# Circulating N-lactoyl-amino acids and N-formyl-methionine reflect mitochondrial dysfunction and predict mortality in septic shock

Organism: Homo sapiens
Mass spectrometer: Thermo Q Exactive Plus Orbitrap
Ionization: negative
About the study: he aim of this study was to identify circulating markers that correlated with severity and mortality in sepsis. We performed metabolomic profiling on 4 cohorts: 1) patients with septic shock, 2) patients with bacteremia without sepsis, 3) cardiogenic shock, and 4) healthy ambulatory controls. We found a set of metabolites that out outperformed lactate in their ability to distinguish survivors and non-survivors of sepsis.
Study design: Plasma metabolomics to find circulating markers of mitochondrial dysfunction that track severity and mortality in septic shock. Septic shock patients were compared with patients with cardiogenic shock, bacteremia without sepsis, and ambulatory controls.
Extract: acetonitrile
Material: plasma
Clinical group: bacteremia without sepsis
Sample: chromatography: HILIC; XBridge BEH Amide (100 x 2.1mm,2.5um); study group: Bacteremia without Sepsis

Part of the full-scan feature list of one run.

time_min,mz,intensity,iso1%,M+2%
4.60,606.329,2.2e5,34,-
4.60,322.114,1.0e5,-,-
4.60,451.987,9.9e4,-,-
4.60,543.080,9.0e4,-,-
4.60,244.032,7.4e4,-,-
4.60,298.097,6.0e4,-,-
4.60,132.996,5.6e4,-,-
4.60,453.984,4.0e4,-,-
4.62,539.139,6.8e5,21,-
4.62,434.021,5.6e5,14,9
4.62,157.025,2.2e5,-,-
4.62,430.005,2.1e5,-,-
4.62,351.104,1.8e5,-,-
4.62,259.013,1.7e5,-,-
4.62,410.060,1.7e5,-,-
4.62,212.002,1.6e5,-,-
4.62,319.020,1.4e5,-,-
4.62,147.066,1.3e5,-,-
4.62,789.064,1.3e5,34,-
4.62,811.046,1.2e5,46,-
4.62,113.036,1.2e5,-,-
4.62,127.051,1.2e5,-,-
4.62,255.088,1.0e5,-,-
4.62,393.045,8.0e4,-,-
4.62,432.002,7.8e4,-,-
4.62,431.985,7.3e4,-,-
4.62,255.035,6.6e4,-,-
4.62,476.032,6.4e4,-,-
4.62,163.008,6.0e4,-,-
4.62,110.007,5.8e4,-,-
4.62,286.079,5.6e4,-,-
4.62,208.006,5.0e4,-,-
4.62,516.024,4.8e4,-,-
4.62,359.056,4.6e4,-,-
4.62,874.153,4.1e4,-,-
4.62,440.034,3.7e4,-,-
4.62,253.019,3.5e4,-,-
4.62,227.005,3.4e4,-,-
4.62,164.065,2.9e4,-,-
4.64,412.039,5.9e5,14,9
4.64,283.030,5.3e5,-,-
4.64,437.034,2.3e5,19,-
4.64,368.049,1.7e5,-,-
4.64,316.051,1.7e5,-,-
4.64,282.034,1.6e5,-,-
4.64,180.059,1.2e5,-,-
4.64,296.099,1.1e5,-,-
4.64,334.127,9.8e4,-,-
4.64,124.023,8.6e4,-,-
4.64,168.012,8.0e4,-,-
4.64,282.997,7.9e4,-,-
4.64,325.077,7.9e4,-,-
4.64,173.082,6.0e4,-,-
4.64,123.997,5.1e4,-,-
4.64,574.092,4.0e4,-,-
4.64,497.128,3.7e4,-,-
4.64,318.013,3.6e4,-,-
4.64,153.997,3.5e4,-,-
4.64,76.970,3.2e4,-,-
4.64,102.038,3.2e4,-,-
4.66,103.004,7.1e5,-,-
4.66,416.011,6.6e5,16,9
4.66,176.093,5.7e5,9,-
4.66,326.125,5.1e5,13,-
4.66,332.145,3.0e5,-,-
4.66,94.981,2.1e5,-,-
4.66,498.014,1.3e5,-,-
4.66,511.108,9.7e4,-,-
4.66,344.135,8.5e4,-,-
4.66,217.119,8.2e4,-,-
4.66,205.053,7.7e4,-,-
4.66,378.177,7.3e4,-,-
4.66,282.083,6.2e4,-,-
4.66,156.001,5.3e4,-,-
4.66,372.021,4.9e4,-,-
4.66,178.072,4.8e4,-,-
4.66,202.109,4.1e4,-,-
4.66,456.003,3.6e4,-,-
4.66,206.082,3.0e4,-,-
4.66,197.093,2.9e4,-,-
4.68,198.114,1.5e5,-,-
4.68,331.071,1.2e5,-,-
4.68,437.993,5.7e4,-,-
4.68,209.067,5.3e4,-,-
4.68,192.088,4.0e4,-,-
4.68,213.113,3.7e4,-,-
4.70,153.017,5.0e4,-,-
4.70,221.951,4.8e4,-,-
4.70,141.022,4.3e4,-,-
4.70,291.109,4.1e4,-,-
4.72,204.014,5.7e5,-,-
4.72,283.078,1.4e5,-,-
4.72,266.014,1.1e5,-,-
4.72,599.050,1.1e5,-,-
4.72,286.017,1.0e5,-,-
4.72,244.006,9.8e4,-,-
4.72,226.058,7.4e4,-,-
4.72,490.072,6.2e4,-,-
4.72,368.020,5.3e4,-,-
4.72,173.093,5.0e4,-,-
4.72,225.996,4.8e4,-,-
4.74,577.068,2.2e5,22,-
4.74,403.122,2.1e5,-,-
4.74,111.031,2.0e5,-,-
4.74,364.160,8.2e4,-,-
4.74,304.044,5.9e4,-,-
4.74,142.087,5.3e4,-,-
4.74,533.078,4.9e4,-,-
4.74,504.133,4.7e4,-,-
4.74,198.001,3.3e4,-,-
4.74,408.131,2.9e4,-,-
4.76,214.102,2.8e5,-,-
4.76,211.002,9.4e4,-,-
4.76,139.020,6.8e4,-,-
4.76,106.044,6.5e4,-,-
4.76,277.074,5.8e4,-,-
4.76,208.062,5.7e4,-,-
4.76,284.051,5.2e4,-,-
4.76,278.044,4.7e4,-,-
4.76,373.044,4.0e4,-,-
4.76,199.072,3.7e4,-,-
4.76,242.985,3.6e4,-,-
4.76,207.018,3.5e4,-,-
4.76,136.991,3.1e4,-,-
4.76,138.020,3.1e4,-,-
4.78,365.071,8.0e5,11,-
4.78,101.025,7.5e5,-,-
4.78,468.171,7.5e5,15,-
4.78,385.088,6.6e5,14,-
4.78,262.070,4.1e5,13,-
4.78,128.035,3.5e5,-,-
4.78,112.015,3.4e5,-,-
4.78,111.031,3.3e5,-,-
4.78,356.099,2.7e5,15,-
4.78,590.109,2.3e5,16,-
4.78,608.049,2.0e5,19,-
4.78,673.193,1.7e5,-,-
4.78,322.065,1.6e5,-,-
4.78,383.123,1.3e5,-,-
4.78,163.040,1.1e5,-,-
4.78,397.116,1.1e5,-,-
4.78,202.049,9.3e4,-,-
4.78,339.056,8.2e4,-,-
4.78,376.062,7.6e4,-,-
4.78,343.187,6.6e4,-,-
4.78,407.070,6.2e4,-,-
4.78,332.080,5.0e4,-,-
4.78,606.083,5.0e4,-,-
4.78,379.069,4.5e4,-,-
4.78,158.939,4.5e4,-,-
4.78,270.966,4.4e4,-,-
4.78,93.035,4.4e4,-,-
4.78,362.096,4.2e4,-,-
4.78,867.177,3.6e4,-,-
4.78,113.061,3.6e4,-,-
4.78,94.030,2.9e4,-,-
4.80,103.004,7.4e5,4,-
4.80,360.130,5.0e5,18,-
4.80,84.951,3.9e5,-,-
4.80,403.027,3.4e5,-,-
4.80,797.096,2.4e5,32,-
4.80,122.000,2.4e5,-,-
4.80,217.083,2.0e5,-,-
4.80,140.023,1.9e5,-,-
4.80,166.003,1.5e5,-,-
4.80,445.012,1.4e5,-,-
4.80,324.073,1.3e5,-,-
4.80,337.095,1.2e5,-,-
4.80,467.091,9.1e4,-,-
4.80,267.010,8.9e4,-,-
4.80,305.039,8.8e4,-,-
4.80,238.025,8.3e4,-,-
4.80,813.069,7.3e4,-,-
4.80,344.073,6.6e4,-,-
4.80,795.130,6.6e4,-,-
4.80,405.104,4.7e4,-,-
4.80,447.009,4.3e4,-,-
4.80,119.050,4.0e4,-,-
4.80,97.030,3.5e4,-,-
4.82,264.035,5.5e5,10,-
4.82,239.991,3.4e5,-,-
4.82,182.019,1.4e5,-,-
4.82,241.988,1.4e5,-,-
4.82,469.056,1.4e5,-,-
4.82,409.035,1.3e5,-,-
4.82,194.906,1.1e5,-,-
4.82,122.025,7.3e4,-,-
4.82,281.957,6.5e4,-,-
4.82,263.017,5.9e4,-,-
4.82,166.013,3.6e4,-,-
4.82,125.036,3.5e4,-,-
4.82,428.041,3.2e4,-,-
4.84,531.109,4.0e5,-,-
4.84,509.127,2.1e5,-,-
4.84,165.023,1.8e5,-,-
4.84,182.116,1.2e5,-,-
4.84,92.026,1.0e5,-,-
4.84,221.951,9.9e4,-,-
4.84,200.986,8.0e4,-,-
4.84,346.038,7.5e4,-,-
